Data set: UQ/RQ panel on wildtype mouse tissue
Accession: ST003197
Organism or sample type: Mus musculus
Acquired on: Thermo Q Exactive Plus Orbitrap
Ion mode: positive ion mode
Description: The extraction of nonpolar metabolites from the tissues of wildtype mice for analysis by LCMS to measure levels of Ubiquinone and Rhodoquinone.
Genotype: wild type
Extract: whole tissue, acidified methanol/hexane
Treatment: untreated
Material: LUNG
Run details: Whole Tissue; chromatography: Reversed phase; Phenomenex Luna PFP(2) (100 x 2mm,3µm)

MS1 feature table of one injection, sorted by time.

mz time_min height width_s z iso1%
688.399 4.26 6.5e4 23 - -
603.966 4.26 6.5e4 12 - -
952.682 4.26 6.3e4 14 - -
647.461 4.26 6.3e4 15 - -
765.066 4.26 5.5e4 12 - -
822.609 4.26 5.4e4 10 2 54
733.549 4.26 4.9e4 11 - -
744.567 4.26 4.5e4 9 - -
906.673 4.26 4.5e4 2 - -
684.371 4.26 4.3e4 14 - -
903.574 4.26 4.3e4 5 - -
930.716 4.26 4.1e4 5 - -
652.554 4.26 3.8e4 10 - -
845.505 4.26 3.4e4 6 - -
948.607 4.26 2.6e4 4 - -
798.536 4.26 2.5e4 6 - -
971.723 4.26 2.5e4 4 - -
602.594 4.26 2.4e4 6 - -
781.631 4.26 2.4e4 6 - -
995.684 4.27 6.5e4 10 - -
833.569 4.27 6.3e4 12 1 61
851.594 4.27 6.0e4 6 - -
656.386 4.27 5.9e4 65 - -
688.523 4.27 5.3e4 15 - -
771.434 4.27 5.1e4 46 1 33
803.604 4.27 5.1e4 11 - -
947.619 4.27 4.9e4 6 - -
950.663 4.27 4.9e4 4 - -
728.589 4.27 4.8e4 5 - -
780.605 4.27 4.8e4 5 - -
838.641 4.27 4.6e4 9 - -
615.590 4.27 4.3e4 10 - -
757.579 4.27 4.0e4 12 - -
726.591 4.27 3.9e4 4 - -
840.555 4.27 3.8e4 19 - -
711.422 4.27 3.5e4 7 - -
873.623 4.27 3.3e4 6 - -
600.357 4.27 3.1e4 7 - -
881.295 4.27 2.9e4 7 3 257
727.569 4.27 2.9e4 9 - -
611.615 4.27 2.8e4 18 - -
783.616 4.27 2.7e4 4 - -
966.640 4.27 2.6e4 4 - -
724.593 4.27 2.5e4 7 - -
660.515 4.27 2.5e4 4 - -
705.492 4.28 4.6e4 16 - -
654.567 4.28 2.4e4 5 - -
656.512 4.29 5.9e4 10 - -
841.664 4.29 5.9e4 16 - -
799.584 4.29 5.7e4 12 1 78
941.728 4.29 5.3e4 6 1 76
947.631 4.29 4.9e4 6 - -
853.569 4.29 4.4e4 18 - -
994.674 4.29 4.0e4 18 - -
832.630 4.29 3.4e4 6 - -
687.517 4.29 3.4e4 13 - -
750.077 4.29 3.3e4 9 - -
754.624 4.29 3.2e4 7 - -
694.449 4.29 3.1e4 4 - -
754.499 4.29 2.6e4 6 - -
606.404 4.29 2.5e4 13 - -
683.537 4.29 2.4e4 17 - -
976.704 4.29 2.3e4 7 - -
924.636 4.30 6.9e4 11 - -
820.597 4.30 6.8e4 22 1 56
603.452 4.30 6.6e4 14 - -
968.651 4.30 6.2e4 17 - -
723.461 4.30 6.0e4 26 - -
887.699 4.30 5.4e4 6 - -
914.733 4.30 5.3e4 4 - -
612.358 4.30 4.9e4 54 - -
953.708 4.30 4.8e4 9 - -
789.523 4.30 4.7e4 12 - -
767.484 4.30 4.4e4 17 - -
944.728 4.30 4.2e4 4 - -
700.538 4.30 4.1e4 4 - -
617.501 4.30 4.1e4 14 - -
923.768 4.30 4.1e4 14 - -
742.573 4.30 3.9e4 23 - -
861.627 4.30 3.8e4 8 - -
973.744 4.30 3.7e4 7 - -
970.713 4.30 3.5e4 12 - -
959.720 4.30 3.5e4 14 - -
811.529 4.30 3.5e4 14 - -
715.568 4.30 3.5e4 15 - -
844.615 4.30 3.4e4 6 - -
873.634 4.30 3.3e4 7 - -
638.567 4.30 3.1e4 6 - -
991.667 4.30 3.1e4 13 - -
874.635 4.30 3.1e4 17 - -
768.629 4.30 2.8e4 8 - -
630.503 4.30 2.7e4 17 - -
713.547 4.30 2.6e4 10 - -
833.439 4.30 2.6e4 20 - -
988.723 4.30 2.4e4 4 - -
637.395 4.31 6.5e4 22 - -
737.476 4.31 6.2e4 23 - -
662.525 4.31 5.7e4 9 - -
677.460 4.31 5.7e4 6 - -
969.670 4.31 5.6e4 15 - -
